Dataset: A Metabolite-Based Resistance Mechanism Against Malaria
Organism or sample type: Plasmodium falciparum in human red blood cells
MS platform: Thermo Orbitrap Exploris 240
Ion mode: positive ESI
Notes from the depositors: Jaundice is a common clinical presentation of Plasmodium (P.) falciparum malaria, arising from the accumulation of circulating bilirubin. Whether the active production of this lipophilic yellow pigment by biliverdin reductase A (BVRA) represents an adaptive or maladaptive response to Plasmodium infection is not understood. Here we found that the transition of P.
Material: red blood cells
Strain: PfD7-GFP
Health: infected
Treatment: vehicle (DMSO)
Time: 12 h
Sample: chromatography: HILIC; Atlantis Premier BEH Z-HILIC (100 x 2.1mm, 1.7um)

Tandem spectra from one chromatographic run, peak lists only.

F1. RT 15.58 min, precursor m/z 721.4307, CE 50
m/z	Height [%]
713.6080	100

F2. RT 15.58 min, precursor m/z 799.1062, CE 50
m/z	Height [%]
791.4639	100

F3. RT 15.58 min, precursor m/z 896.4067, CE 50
m/z	Height [%]
952.4707	81
1064.5300	100

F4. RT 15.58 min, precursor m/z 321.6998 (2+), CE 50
m/z	Height [%]
70.0652	100
74.4456	25
74.9762	28
82.7926	24
84.0807	75
85.0398	29
101.1634	26
102.9035	25
119.4844	27
127.0502	74
129.1024	87
130.0860	27
243.9226	23

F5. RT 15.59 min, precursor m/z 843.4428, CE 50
m/z	Height [%]
553.3079	47
593.3016	46
654.3524	100
820.4935	50

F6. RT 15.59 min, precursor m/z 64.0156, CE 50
m/z	Height [%]
53.7144	100
54.9121	95

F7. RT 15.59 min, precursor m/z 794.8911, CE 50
m/z	Height [%]
84.0806	89
86.4289	78
110.0704	87
116.8165	78
128.5374	85
134.2915	87
315.5250	94
562.9954	100

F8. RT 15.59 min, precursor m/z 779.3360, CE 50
m/z	Height [%]
707.2359	100

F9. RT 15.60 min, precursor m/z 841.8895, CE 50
m/z	Height [%]
412.2191	28
425.2194	26
445.2116	28
453.2079	41
488.2607	23
538.2209	30
553.3105	51
554.2845	26
577.8210	24
593.3319	27
607.3531	22
621.3461	29
637.3336	30
644.3501	26
654.3588	84
655.3581	46
749.4350	26
750.4573	24
767.4478	100
768.4570	46
785.4250	28
795.4393	27
804.4241	28
820.4885	27
831.4667	25
836.4514	29

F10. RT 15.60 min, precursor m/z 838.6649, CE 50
m/z	Height [%]
110.0712	100
120.0809	36
129.1031	35
237.7415	32
665.7641	33

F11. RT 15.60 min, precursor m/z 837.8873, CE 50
m/z	Height [%]
110.0716	100
120.0807	62
231.2003	39
502.1624	34

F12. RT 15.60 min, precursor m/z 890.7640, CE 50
m/z	Height [%]
445.2104	24
467.1899	25
476.2617	20
527.7991	18
553.3109	36
554.2968	23
637.3365	38
652.3528	18
654.3605	94
655.3624	32
656.3669	21
749.4453	27
767.4416	100
768.4417	36
772.4236	28
791.4089	21
807.4286	21
813.4245	26
820.4890	25
866.5054	39
867.5033	33
879.4790	21

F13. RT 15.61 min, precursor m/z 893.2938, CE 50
m/z	Height [%]
638.3551	50
638.8790	53
654.3682	69
655.3604	57
767.4513	100
824.9442	57

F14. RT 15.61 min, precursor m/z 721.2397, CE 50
m/z	Height [%]
945.5188	100
969.2408	99

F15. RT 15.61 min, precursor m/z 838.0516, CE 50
m/z	Height [%]
94.0279	43
110.0714	100
136.0766	41
141.0676	48

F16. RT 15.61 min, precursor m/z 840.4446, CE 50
m/z	Height [%]
471.2631	44
492.2494	42
654.3553	82
656.3649	53
767.4447	100
838.2261	63

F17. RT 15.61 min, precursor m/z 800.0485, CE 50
m/z	Height [%]
976.1107	69
1003.5295	82
1072.9678	78
1117.1820	82
3125.6204	96
4593.5791	100

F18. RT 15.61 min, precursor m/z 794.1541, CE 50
m/z	Height [%]
655.4026	100

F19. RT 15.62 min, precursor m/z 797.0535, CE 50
m/z	Height [%]
400.1611	33
441.1920	37
466.2812	24
467.1872	62
471.2623	22
476.2559	24
538.2281	26
553.3110	48
621.3501	25
637.3311	57
653.3551	26
654.3612	83
656.3640	32
693.3859	27
723.4158	25
748.8970	28
749.4368	29
767.4433	100
768.4459	41
772.9290	51
773.4297	29
791.4089	33

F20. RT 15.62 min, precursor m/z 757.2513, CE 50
m/z	Height [%]
538.2240	30
553.3109	33
621.3466	32
633.6082	32
654.3618	100
655.3516	48
693.3771	36
707.3745	34

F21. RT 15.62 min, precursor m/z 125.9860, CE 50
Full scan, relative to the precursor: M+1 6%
m/z	Height [%]
71.0997	65
84.9598	100
108.0447	73

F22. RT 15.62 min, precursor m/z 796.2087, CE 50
m/z	Height [%]
943.1699	84
4769.0220	100
4899.4863	100

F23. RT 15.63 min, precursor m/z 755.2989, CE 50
m/z	Height [%]
128.0196	100
161.8495	96
235.0378	97
315.1136	98

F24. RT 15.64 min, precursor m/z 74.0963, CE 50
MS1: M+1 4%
m/z	Height [%]
46.0651	10
74.0964	100

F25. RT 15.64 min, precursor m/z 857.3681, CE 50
m/z	Height [%]
661.4001	100
761.7555	92

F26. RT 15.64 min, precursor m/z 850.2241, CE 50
m/z	Height [%]
482.4687	65
569.3462	59
845.3800	100

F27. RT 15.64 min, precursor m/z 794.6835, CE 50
m/z	Height [%]
94.0700	76
110.0713	100
183.2121	81
227.7466	74
233.7745	74
382.0746	82
552.4229	75

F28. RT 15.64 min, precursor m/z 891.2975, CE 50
m/z	Height [%]
400.1623	35
417.2133	31
467.1859	34
524.2480	29
553.3104	34
607.3476	25
621.3469	38
630.3511	25
637.3323	37
654.3552	100
655.3610	54
656.3688	24
693.3825	25
696.3522	24
708.3712	32
749.4335	27
750.4333	28
767.4327	90
768.4459	53
772.4298	32
772.9224	24
774.4311	30
813.4114	24
820.4850	27
821.5076	30
865.4609	24
866.5065	30
867.5120	29

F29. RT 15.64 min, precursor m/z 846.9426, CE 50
m/z	Height [%]
452.3938	100

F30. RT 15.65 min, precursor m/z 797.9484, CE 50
m/z	Height [%]
531.1688	75
654.3489	93
741.4084	72
767.4304	100

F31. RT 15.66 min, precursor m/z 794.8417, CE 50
m/z	Height [%]
85.0382	48
87.9122	46
110.0711	100
114.1282	46
138.8188	43
208.8553	48
272.0409	48
276.0288	54

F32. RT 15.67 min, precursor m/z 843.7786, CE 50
m/z	Height [%]
637.3444	46
654.3606	56
655.3506	63
737.4022	52
767.4452	100

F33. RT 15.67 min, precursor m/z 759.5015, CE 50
m/z	Height [%]
458.6135	59
461.1672	77
637.3442	67
654.3622	100

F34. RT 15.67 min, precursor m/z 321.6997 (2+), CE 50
m/z	Height [%]
70.0652	93
71.3092	30
72.9318	29
75.0353	29
84.0811	100
85.0194	31
127.0504	79
129.1024	100
153.9489	27
155.0444	44
171.3138	27
180.8198	32
246.1802	31
247.1970	37
377.7904	30
462.3281	29

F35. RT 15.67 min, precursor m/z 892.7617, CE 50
m/z	Height [%]
534.2661	57
553.3090	66
654.3611	100
767.4558	62
849.9467	61

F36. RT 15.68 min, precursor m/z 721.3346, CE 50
m/z	Height [%]
408.7956	80
420.8676	72
422.8656	69
434.9756	86
456.1710	68
500.3454	63
503.0508	74
518.5302	63
554.9016	73
654.3554	100
691.2378	79
693.7078	68

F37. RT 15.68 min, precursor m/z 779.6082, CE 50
m/z	Height [%]
403.4309	67
405.5480	65
431.9242	66
492.8124	70
523.1829	66
542.4515	80
561.3756	73
594.0820	68
616.1102	73
649.7131	73
685.0560	72
695.4877	72
698.4866	71
711.0277	84
717.7166	77
725.9281	100
743.4006	88
748.0844	75

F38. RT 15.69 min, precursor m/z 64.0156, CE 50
m/z	Height [%]
56.2504	100

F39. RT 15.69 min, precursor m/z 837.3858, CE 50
m/z	Height [%]
102.0958	22
110.0712	100
365.7907	27
599.9446	22

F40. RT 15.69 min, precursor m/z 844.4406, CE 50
m/z	Height [%]
767.4504	84
768.4477	95
840.7375	100

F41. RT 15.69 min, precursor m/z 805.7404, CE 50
m/z	Height [%]
512.8761	100
772.4159	93

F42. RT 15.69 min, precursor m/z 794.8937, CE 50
m/z	Height [%]
176.8857	96
244.2281	91
366.2330	91
557.2785	100

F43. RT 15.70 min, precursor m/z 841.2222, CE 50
m/z	Height [%]
400.1614	20
458.2478	20
466.2744	21
467.1895	43
476.2643	29
524.2451	22
538.2241	31
553.3105	62
554.2943	23
620.8489	23
636.8467	33
637.3259	30
653.3487	20
654.3544	100
655.3613	41
693.3956	31
699.3909	20
749.4434	43
750.4271	25
767.4373	97
768.4500	29
772.4321	26
772.9267	25
791.4184	20
813.4256	29
820.4763	36
821.4742	24
828.4430	25

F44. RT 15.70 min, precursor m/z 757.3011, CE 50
m/z	Height [%]
524.2429	44
654.3593	100
693.3690	50

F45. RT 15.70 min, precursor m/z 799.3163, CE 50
m/z	Height [%]
432.6484	52
453.2510	59
575.7621	54
654.3626	70
767.4484	100

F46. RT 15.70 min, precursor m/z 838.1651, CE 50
m/z	Height [%]
110.0712	100
221.9482	43
221.9778	56
343.7144	43
504.3527	43

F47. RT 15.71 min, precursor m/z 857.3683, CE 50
m/z	Height [%]
456.2687	83
564.3464	98
593.0052	78
753.4700	95
790.4908	100
815.0714	99

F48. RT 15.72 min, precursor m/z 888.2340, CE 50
m/z	Height [%]
110.0715	100
120.0815	39
129.1020	66
265.9261	38
308.0646	46
855.0294	36

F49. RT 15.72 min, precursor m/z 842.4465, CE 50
m/z	Height [%]
654.3604	91
655.3712	73
767.4521	95
772.4183	100

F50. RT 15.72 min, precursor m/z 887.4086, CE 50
m/z	Height [%]
110.0714	100
120.0808	66
129.1022	51
267.2943	25
422.7470	29
540.6527	26

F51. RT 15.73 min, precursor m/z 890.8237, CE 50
m/z	Height [%]
400.1624	22
405.2220	17
466.2775	18
467.1877	25
497.2117	17
524.2466	18
538.2213	19
546.2607	21
553.3126	46
554.3029	20
621.3519	21
637.3318	21
654.3587	91
655.3636	30
693.3758	18
726.3884	17
736.3961	18
749.4400	25
767.4436	100
768.4435	43
772.4242	25
772.9322	21
792.4221	18
813.4059	25
820.4835	19
866.5038	27
